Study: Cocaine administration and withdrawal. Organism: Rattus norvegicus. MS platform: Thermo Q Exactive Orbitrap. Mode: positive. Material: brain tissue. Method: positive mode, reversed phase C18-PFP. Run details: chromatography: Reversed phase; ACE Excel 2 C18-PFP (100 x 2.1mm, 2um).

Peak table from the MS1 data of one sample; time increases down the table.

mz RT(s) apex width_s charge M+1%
286.0 43 1.2e6 2 1 8
278.9 43 1.0e6 2 1 9
285.1 43 3.1e5 2 - -
335.0 43 2.8e5 2 - -
465.7 43 2.1e5 2 1 17
146.2 43 4.6e5 2 - -
222.1 43 2.7e5 5 1 15
99.1 43 5.5e5 3 - -
131.0 43 3.6e5 3 - -
310.1 43 3.0e5 2 1 16
153.0 43 2.8e5 3 - -
127.2 43 2.7e5 2 1 12
538.6 43 2.3e5 2 1 18
282.2 43 2.1e5 2 - -
197.0 43 1.5e5 3 - -
191.0 44 1.5e6 2 1 4
440.8 44 1.1e6 2 1 13
104.2 44 1.1e6 2 1 7
782.7 44 5.2e5 2 1 26
173.1 44 4.0e5 5 - -
684.8 44 3.2e5 2 1 26
514.9 44 2.6e5 3 1 19
124.3 44 2.5e5 5 - -
360.1 44 1.8e5 4 - -
325.0 44 1.6e5 2 1 15
175.2 44 1.5e5 2 - -
93.1 44 1.3e7 8 1 3
185.0 44 1.1e6 4 1 9
110.3 44 9.7e5 6 - -
203.2 44 5.9e5 2 1 17
157.2 44 1.7e5 2 - -
124.9 45 1.5e6 6 1 6
111.0 45 1.4e6 9 1 5
116.1 45 2.4e7 2 1 7
207.8 45 3.9e5 2 1 10
162.2 45 3.1e5 2 - -
457.9 45 1.9e5 2 1 24
230.9 45 5.8e5 2 1 12
352.9 48 2.8e5 2 1 10
426.9 48 1.7e5 2 1 36
